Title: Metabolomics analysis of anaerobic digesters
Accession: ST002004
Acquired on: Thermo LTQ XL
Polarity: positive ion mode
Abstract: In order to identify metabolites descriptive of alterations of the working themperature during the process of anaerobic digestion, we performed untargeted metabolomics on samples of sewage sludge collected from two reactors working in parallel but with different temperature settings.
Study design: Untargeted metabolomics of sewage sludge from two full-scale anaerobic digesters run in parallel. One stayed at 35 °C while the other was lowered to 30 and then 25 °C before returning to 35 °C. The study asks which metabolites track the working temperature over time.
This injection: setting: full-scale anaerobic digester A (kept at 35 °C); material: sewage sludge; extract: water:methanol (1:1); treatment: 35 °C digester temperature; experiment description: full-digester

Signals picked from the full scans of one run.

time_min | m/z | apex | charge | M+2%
5.90 | 79.989 | 7.2e5 | - | -
5.90 | 64.015 | 5.5e5 | - | -
5.94 | 164.110 | 7.0e5 | 1 | -
5.96 | 79.989 | 7.3e5 | 1 | -
5.97 | 64.015 | 7.4e5 | 1 | -
5.99 | 79.989 | 7.0e5 | 1 | -
6.05 | 164.110 | 9.1e5 | - | -
6.10 | 88.075 | 5.1e5 | - | -
6.10 | 274.274 | 4.4e5 | - | -
6.11 | 79.989 | 8.9e5 | - | -
6.11 | 69.044 | 4.7e5 | - | -
6.11 | 112.050 | 4.5e5 | - | -
6.13 | 59.060 | 5.0e5 | - | -
6.17 | 88.075 | 4.6e5 | 1 | -
6.19 | 112.050 | 6.4e5 | - | -
6.23 | 79.989 | 8.4e5 | - | -
6.23 | 64.015 | 7.2e5 | - | -
6.23 | 88.075 | 4.6e5 | 1 | -
6.28 | 164.110 | 1.4e6 | - | -
6.29 | 112.050 | 9.8e5 | - | -
6.32 | 59.060 | 5.3e5 | - | -
6.37 | 164.110 | 1.7e6 | - | -
6.40 | 112.050 | 1.3e6 | 1 | -
6.41 | 59.060 | 5.5e5 | 1 | -
6.46 | 112.050 | 1.4e6 | - | -
6.50 | 164.110 | 2.0e6 | - | -
6.52 | 228.098 | 5.0e5 | - | -
6.53 | 112.050 | 1.4e6 | - | -
6.60 | 164.110 | 2.2e6 | - | -
6.60 | 152.056 | 4.1e5 | - | -
6.64 | 112.050 | 1.3e6 | - | -
6.69 | 152.056 | 4.8e5 | - | -
6.75 | 112.050 | 5.6e5 | - | -
6.75 | 59.060 | 4.8e5 | - | -
6.76 | 152.056 | 5.8e5 | - | -
6.81 | 475.325 | 2.9e6 | 1 | 1
6.81 | 453.343 | 1.8e6 | 1 | -
6.91 | 164.110 | 3.1e6 | - | -
6.91 | 290.268 | 4.9e5 | 1 | 2
7.09 | 274.274 | 5.6e6 | 1 | 1
7.11 | 258.242 | 1.1e6 | 1 | -
7.11 | 59.060 | 6.6e5 | - | -
7.19 | 59.060 | 6.8e5 | - | -
7.27 | 164.110 | 4.9e6 | - | -
7.31 | 164.110 | 4.4e6 | - | -
7.34 | 59.060 | 6.8e5 | - | -
7.40 | 164.110 | 4.9e6 | - | -
7.46 | 230.247 | 5.2e5 | 1 | -
7.49 | 59.060 | 6.7e5 | - | -
7.54 | 286.273 | 4.0e5 | 1 | -
7.58 | 130.159 | 5.5e5 | - | -
7.58 | 101.071 | 4.8e5 | - | -
7.67 | 359.734 | 2.8e6 | - | -
7.70 | 679.511 | 3.3e6 | 1 | 5
7.71 | 359.232 | 7.4e6 | - | -
7.74 | 701.493 | 3.0e6 | 1 | 5
7.76 | 360.236 | 4.2e5 | - | -
7.81 | 164.110 | 5.6e6 | - | -
7.90 | 164.110 | 7.6e6 | - | -
7.92 | 59.060 | 1.0e6 | - | -
7.99 | 123.091 | 3.8e5 | - | -
8.04 | 101.071 | 6.5e5 | - | -
8.07 | 164.110 | 8.5e6 | - | -
8.08 | 59.060 | 9.7e5 | - | -
8.11 | 164.110 | 8.3e6 | - | -
8.14 | 123.091 | 1.0e6 | - | -
8.17 | 59.060 | 1.1e6 | - | -
8.17 | 101.071 | 8.2e5 | - | -
8.20 | 59.060 | 9.9e5 | - | -
8.20 | 472.316 | 4.2e5 | 2 | -
8.24 | 101.071 | 7.4e5 | 1 | -
8.27 | 123.091 | 1.9e6 | 1 | -
8.32 | 101.071 | 6.6e5 | - | -
8.36 | 59.060 | 1.2e6 | - | -
8.38 | 101.071 | 5.3e5 | - | -
8.38 | 165.109 | 3.8e5 | - | -
8.39 | 165.113 | 5.8e5 | 1 | -
8.42 | 59.060 | 1.0e6 | - | -
8.45 | 59.060 | 1.2e6 | - | -
8.45 | 165.109 | 3.8e5 | 1 | -
8.47 | 164.110 | 9.9e6 | - | -
8.47 | 123.091 | 1.1e6 | - | -
8.48 | 59.060 | 1.2e6 | 1 | -
8.51 | 164.110 | 8.5e6 | - | -
8.60 | 123.091 | 1.5e6 | - | -
8.61 | 59.060 | 1.3e6 | - | -
8.66 | 123.091 | 1.4e6 | - | -
8.67 | 59.060 | 1.5e6 | - | -
8.70 | 59.060 | 1.7e6 | - | -
8.73 | 59.060 | 1.9e6 | - | -
8.76 | 59.060 | 2.0e6 | - | -
8.81 | 59.060 | 1.9e6 | - | -
8.90 | 164.110 | 5.0e6 | - | -
8.90 | 59.060 | 1.9e6 | - | -
8.90 | 132.102 | 6.7e5 | 1 | -
8.91 | 59.060 | 2.1e6 | - | -
8.94 | 130.159 | 4.6e5 | - | -
8.94 | 123.091 | 4.4e5 | - | -
8.96 | 79.989 | 4.4e5 | - | -
8.97 | 59.060 | 2.4e6 | - | -
9.08 | 79.989 | 5.0e5 | - | -
9.11 | 164.110 | 6.1e6 | - | -
9.14 | 164.110 | 4.3e6 | - | -
9.15 | 59.060 | 2.3e6 | 1 | -
9.17 | 59.060 | 2.5e6 | 1 | -
9.17 | 130.159 | 5.2e5 | - | -
9.29 | 130.159 | 5.4e5 | - | -
9.30 | 59.060 | 2.6e6 | 1 | -
9.33 | 59.060 | 2.6e6 | 1 | -
9.33 | 79.989 | 5.7e5 | - | -
9.35 | 164.110 | 4.1e6 | - | -
9.37 | 59.060 | 2.0e6 | - | -
9.39 | 130.159 | 6.2e5 | - | -
9.40 | 59.060 | 2.2e6 | - | -
9.45 | 200.023 | 8.3e5 | - | -
9.45 | 130.159 | 6.5e5 | - | -
9.46 | 59.060 | 1.5e6 | - | -
9.51 | 59.060 | 1.6e6 | - | -
9.51 | 130.159 | 6.7e5 | - | -
9.52 | 164.110 | 5.6e6 | - | -
9.55 | 74.096 | 4.1e5 | - | -
9.58 | 59.060 | 1.4e6 | - | -
9.69 | 79.989 | 6.4e5 | - | -
9.76 | 59.060 | 1.0e6 | - | -
9.79 | 324.069 | 1.5e6 | 1 | 5
9.79 | 308.095 | 5.2e5 | 1 | 4
9.81 | 64.015 | 3.8e5 | - | -
9.82 | 118.086 | 3.8e5 | 1 | -
9.85 | 165.113 | 5.0e5 | - | -
9.86 | 164.110 | 1.0e7 | 1 | 2
9.86 | 344.167 | 1.8e6 | 1 | 3
9.86 | 118.086 | 1.2e6 | 1 | -
9.86 | 165.109 | 4.2e5 | 1 | 3
9.89 | 59.060 | 9.2e5 | - | -
10.00 | 303.068 | 2.8e7 | 1 | 8
10.00 | 320.094 | 9.7e6 | 1 | 6
10.00 | 605.127 | 5.2e5 | 1 | 14
10.00 | 622.154 | 4.6e5 | 1 | 16
10.08 | 164.110 | 5.7e6 | - | -
10.08 | 303.062 | 4.1e5 | - | -
10.11 | 59.060 | 6.7e5 | - | -
10.17 | 59.060 | 8.3e5 | - | -
10.19 | 286.114 | 1.0e7 | 1 | 5
10.19 | 118.086 | 6.1e5 | - | -
10.20 | 164.110 | 1.0e7 | - | -
10.26 | 118.086 | 5.0e5 | 1 | -
10.28 | 344.167 | 1.9e6 | 1 | 4
10.28 | 165.109 | 4.3e5 | 1 | 3
10.29 | 164.110 | 1.1e7 | 1 | 2
10.30 | 130.159 | 8.0e5 | 1 | -
10.32 | 59.060 | 8.2e5 | - | -
10.36 | 164.110 | 9.8e6 | - | -
10.38 | 324.069 | 1.8e6 | - | -
10.38 | 64.015 | 5.2e5 | - | -
10.41 | 59.060 | 9.0e5 | - | -
10.41 | 79.989 | 4.5e5 | - | -
10.41 | 200.023 | 3.9e5 | - | -
10.42 | 64.015 | 1.4e6 | - | -
10.45 | 277.062 | 6.9e5 | 1 | -
10.47 | 104.992 | 4.2e6 | - | -
10.48 | 239.106 | 1.2e7 | 1 | 3
10.48 | 308.096 | 9.7e6 | 1 | 4
10.48 | 104.992 | 8.5e6 | - | -
10.48 | 186.995 | 3.0e6 | - | -
10.50 | 64.015 | 6.7e6 | - | -
10.52 | 64.015 | 7.5e6 | - | -
10.54 | 104.992 | 2.5e7 | - | -
10.54 | 186.995 | 1.4e7 | - | -
10.54 | 64.015 | 9.1e6 | - | -
10.54 | 261.088 | 7.2e6 | 1 | -
10.54 | 283.070 | 3.1e6 | 1 | 2
10.54 | 165.013 | 2.6e6 | - | -
10.55 | 365.073 | 1.1e6 | 1 | 3
10.57 | 64.015 | 8.7e6 | - | -
10.58 | 104.992 | 3.1e7 | 1 | -
10.60 | 64.015 | 1.0e7 | - | -
10.61 | 104.992 | 3.8e7 | 1 | -
10.67 | 104.992 | 4.0e7 | 1 | -
10.70 | 64.015 | 1.0e7 | 1 | -
10.71 | 104.992 | 4.2e7 | 1 | -
10.71 | 186.995 | 2.5e7 | 1 | -
10.71 | 268.998 | 1.8e7 | - | -
10.71 | 351.001 | 5.1e6 | - | -
10.71 | 165.013 | 3.1e6 | - | -
10.71 | 433.005 | 2.0e6 | - | -
10.73 | 515.007 | 8.8e5 | 1 | -
10.74 | 64.016 | 9.3e6 | 1 | -
10.76 | 270.002 | 7.7e5 | 1 | -
10.76 | 105.995 | 6.8e5 | 1 | -
10.76 | 105.042 | 4.4e5 | - | -
10.80 | 64.015 | 1.0e7 | - | -
10.80 | 165.013 | 2.8e6 | - | -
10.83 | 104.992 | 3.5e7 | - | -
10.86 | 104.992 | 3.8e7 | - | -
10.87 | 64.015 | 9.3e6 | - | -
10.91 | 104.992 | 3.4e7 | - | -
10.91 | 64.015 | 9.5e6 | - | -
10.93 | 165.013 | 2.4e6 | 1 | -
10.94 | 104.992 | 3.4e7 | - | -
10.97 | 104.992 | 3.1e7 | - | -
